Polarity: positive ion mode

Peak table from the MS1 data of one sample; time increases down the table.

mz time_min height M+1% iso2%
625.155 4.26 8.1e0 - -
111.988 4.27 1.3e1 - -
529.052 4.28 3.0e1 - -
449.119 4.29 3.5e1 - -
651.099 4.29 3.5e1 - -
325.050 4.29 2.3e1 - -
595.541 4.29 2.2e1 - -
618.168 4.29 1.9e1 - -
690.103 4.29 8.1e0 - -
1213.324 4.30 1.5e1 - -
100.512 4.30 9.1e0 - -
182.987 4.30 1.2e1 - -
577.171 4.32 3.4e1 - -
159.968 4.32 9.1e0 - -
112.967 4.32 8.6e0 - -
141.960 4.33 4.3e1 - -
593.156 4.33 1.9e1 - -
111.987 4.33 1.1e1 - -
113.967 4.34 6.2e1 - -
156.968 4.34 1.1e1 - -
741.230 4.36 3.5e1 - -
112.018 4.36 1.4e1 - -
612.172 4.37 1.2e1 - -
130.967 4.38 4.2e1 - -
472.045 4.38 1.7e1 - -
810.118 4.39 5.9e1 - -
665.096 4.39 2.5e1 - -
147.049 4.39 2.5e1 - -
518.229 4.39 2.5e1 - -
594.152 4.39 1.0e1 - -
811.124 4.40 5.8e1 - -
755.200 4.40 3.3e1 - -
779.190 4.40 3.2e1 - -
158.008 4.40 1.7e1 - -
666.090 4.40 1.0e1 - -
1597.376 4.41 9.1e0 - -
1411.399 4.42 6.0e1 - -
801.208 4.42 4.9e1 56 -
647.178 4.43 4.5e1 - -
651.628 4.43 2.0e1 - -
579.183 4.47 3.2e1 - -
112.020 4.47 2.0e1 - -
130.011 4.47 1.1e1 - -
736.755 4.48 1.5e1 - -
117.967 4.48 8.3e0 - -
536.230 4.49 2.6e1 - -
360.228 4.50 1.0e1 - -
141.965 4.51 4.9e1 - -
611.170 4.51 2.5e1 - -
801.236 4.52 5.3e1 - -
653.140 4.52 4.2e1 - -
577.161 4.52 2.0e1 - -
594.169 4.52 1.3e1 - -
596.181 4.53 6.1e1 - -
156.972 4.53 1.4e1 - -
593.165 4.55 2.5e1 - -
169.982 4.56 1.4e1 - -
100.510 4.56 1.2e1 - -
112.017 4.57 1.7e1 - -
139.993 4.57 9.2e0 - -
114.973 4.58 1.0e1 - -
128.955 4.60 4.7e1 - -
788.235 4.60 2.9e1 - -
612.180 4.60 8.1e0 - -
370.252 4.62 3.5e1 - -
233.085 4.64 2.1e1 - -
115.968 4.64 1.5e1 - -
669.184 4.65 5.2e1 - -
596.175 4.65 2.6e1 - -
594.177 4.65 2.1e1 - -
137.062 4.66 2.1e1 - -
111.980 4.66 2.0e1 - -
102.094 4.66 2.0e1 - -
609.190 4.67 4.0e1 - -
182.979 4.67 1.0e1 - -
128.953 4.68 5.2e1 - -
789.207 4.68 2.1e1 - -
147.048 4.69 6.2e1 - -
360.163 4.69 2.2e1 - -
114.970 4.69 9.9e0 - -
172.002 4.69 8.1e0 - -
130.971 4.71 4.6e1 - -
263.096 4.71 1.5e1 - -
110.017 4.72 1.5e1 - -
655.201 4.74 2.9e1 - -
735.918 4.74 8.1e0 - -
832.262 4.74 1.5e1 - -
964.333 4.75 8.1e0 - -
158.010 4.76 2.2e1 - -
479.120 4.76 2.1e1 - -
130.970 4.77 4.8e1 - -
159.970 4.77 9.1e0 - -
110.025 4.78 1.7e1 - -
145.933 4.78 1.3e1 - -
595.183 4.79 4.2e1 - -
186.961 4.79 4.3e1 - -
110.018 4.80 2.2e1 - -
595.176 4.82 4.3e1 40 -
823.210 4.83 3.8e1 - -
171.994 4.84 1.1e1 - -
